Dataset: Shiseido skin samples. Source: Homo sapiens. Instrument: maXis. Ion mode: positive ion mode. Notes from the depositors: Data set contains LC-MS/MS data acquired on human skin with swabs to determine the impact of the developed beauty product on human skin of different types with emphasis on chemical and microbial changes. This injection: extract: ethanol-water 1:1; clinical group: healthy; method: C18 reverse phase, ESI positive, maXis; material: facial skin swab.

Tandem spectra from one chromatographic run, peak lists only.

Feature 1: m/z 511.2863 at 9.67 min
       m/e  INTENSITY
  142.9393        100
  511.2913         21
  254.2485         13
  469.3850         10
   90.9769          9
  276.9759          9
  124.0504          8
  452.9760          7
  475.3848          7
  491.4868          7
  161.0202          7
  282.2753          6
  418.0550          6
  467.3579          6
  405.3200          6
  160.9519          6
  447.2983          6
  509.5111          6
  382.8096          5
  206.8996          5
  284.8105          5
  409.7882          5
  162.9490          5
  203.0200          5
  470.3871          5
  385.0262          5
  226.2186          4
  342.7886          4

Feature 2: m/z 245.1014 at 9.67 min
       m/e  INTENSITY
  245.1002        100
  124.0895         18
  227.1995          8
  187.0832          8
  179.0523          7
  107.9652          2

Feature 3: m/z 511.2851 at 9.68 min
       m/e  INTENSITY
  142.9394        100
  160.9513         23
  282.2896         12
  511.2894         12
  509.5127         12
  254.2441         10
  466.8343         10
  284.9058          7
  240.9700          7
  340.9993          7
  469.3777          7
  270.0638          6
  226.2157          6
  470.4102          6
  479.3984          6
  337.1110          5
  328.8773          4
  476.9830          2
  477.3392          2

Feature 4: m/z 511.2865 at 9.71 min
       m/e  INTENSITY
  142.9394        100
  509.5035         32
  310.3154         25
  287.0037         24
  282.2878         20
  218.9193         17
  313.3297         16
   90.9773         15
  175.9834         13
  486.7499         13
  272.3016         13
  299.3148         12
  468.9769         12
  254.2471         11
  505.9836         11
  289.0116         11
  253.2662         10
  243.2423         10
  144.9344          9
  353.8357          9
  160.9438          8
  313.1705          8
  158.9710          6
  495.3958          5
  420.7759          5
  476.2826          5
  143.8470          4
  301.2056          4

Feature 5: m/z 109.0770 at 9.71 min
       m/e  INTENSITY
  109.0748        100
   99.5127         12

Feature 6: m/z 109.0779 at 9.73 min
       m/e  INTENSITY
  109.0757        100

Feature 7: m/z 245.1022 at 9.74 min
       m/e  INTENSITY
  245.0998        100
  203.0980          8
  181.9653          7

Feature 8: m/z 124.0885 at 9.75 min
       m/e  INTENSITY
  124.0875        100
  105.9548          1

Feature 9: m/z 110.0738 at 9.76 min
       m/e  INTENSITY
  110.0703        100
  108.5205         50

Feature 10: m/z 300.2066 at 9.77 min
       m/e  INTENSITY
  283.1741        100
  177.1148         37
  195.1214         24
  184.8927         21
  133.0855         20
  233.1208         19
  233.9127         19
  178.1017         18
  276.9722         16
  252.8855         15
  285.1823         13

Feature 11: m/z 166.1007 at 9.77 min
       m/e  INTENSITY
  166.0998        100
  124.0883         20
  149.0772         19
  125.0897         15
  137.1098         14

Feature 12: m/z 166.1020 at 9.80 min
       m/e  INTENSITY
   80.9466        100
  123.0558         88
  122.0738         83
  106.9034         40

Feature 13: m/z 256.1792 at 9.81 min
       m/e  INTENSITY
  177.1112        100
  118.9680         60
  240.1496         53
   89.1067         43
  177.1913         10

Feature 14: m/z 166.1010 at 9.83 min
       m/e  INTENSITY
  124.0817        100
   83.0632         45
  148.0863         45
  126.0852         10

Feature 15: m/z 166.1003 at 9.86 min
       m/e  INTENSITY
  166.0975        100
  125.0835         39
  126.1281         36
  149.0915         32
  149.0653         21
  124.0918         18
   80.9441          7

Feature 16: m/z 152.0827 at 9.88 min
       m/e  INTENSITY
  151.0897        100
  152.0799         69
  152.0430         65
  152.1071         63
  150.9550         50

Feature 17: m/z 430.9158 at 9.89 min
       m/e  INTENSITY
  226.9498        100
  294.9341         80
  226.9901         38
  429.0489         35
  389.1389         33
  170.9683         32
  429.2449         29
  184.8863         28
  246.9317         27
  412.9346         24
  428.9684         24
  428.4397         24
  429.4054         24
   80.9999         23
  273.1571         20
   91.0234         14
  227.9555         11
  362.9188         10
  386.8779         10
  287.0171          5
  296.8562          4

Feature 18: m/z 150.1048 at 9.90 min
       m/e  INTENSITY
  150.1059        100
  150.0576         15
  150.1297         15

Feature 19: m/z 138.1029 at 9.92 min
       m/e  INTENSITY
  138.1046        100
  137.1080         56
  138.1653         15
  138.1334         12

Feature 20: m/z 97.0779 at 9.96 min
       m/e  INTENSITY
   97.0751        100

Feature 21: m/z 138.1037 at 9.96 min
       m/e  INTENSITY
  138.1047        100
   84.9596         46
  118.9629         25
  102.9694         15
  120.0838         14
  103.0775         12
  103.1221          6

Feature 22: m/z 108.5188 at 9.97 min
       m/e  INTENSITY
   98.0141        100
   88.0250         74
  100.0140         43
   99.0145         29
   74.9366         22
   97.0063         22
   98.9648         21
   79.0188         21
  105.0109         20
  101.0103         19
   91.0081         17
  101.9478         17
   88.0028         17
   90.9476         16
   99.0449         13
   89.9571         12

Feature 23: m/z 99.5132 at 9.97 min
       m/e  INTENSITY
   88.0232        100
   97.0277         90
   97.0087         70
   88.0061         45
   78.9986         20
   96.0084         16
   74.9334         12
   79.9948          9
   97.9527          9
   92.0264          5

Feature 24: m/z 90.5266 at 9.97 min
       m/e  INTENSITY
   88.0227        100
   79.0188         91
   78.9990         13
   77.9983         12
   79.0579          3

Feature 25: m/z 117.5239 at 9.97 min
       m/e  INTENSITY
   82.0141        100
   75.9350         37
   98.0157         37
   74.9364         33
  115.9657         29
   76.9310         25
  114.9547         23

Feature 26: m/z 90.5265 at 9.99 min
       m/e  INTENSITY
   88.0231        100
   87.0025         24
   79.0168         20

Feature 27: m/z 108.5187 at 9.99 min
       m/e  INTENSITY
   98.0145        100
   87.0043         57
   89.9609         19
   88.0232         18
   97.0269         14
   77.9977         14
   98.0809          7
   93.0630          4
   91.0316          2

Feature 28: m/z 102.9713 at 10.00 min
       m/e  INTENSITY
   84.9593        100
   88.0243         52
   79.0177         45
   97.0271         34
  102.9688         11
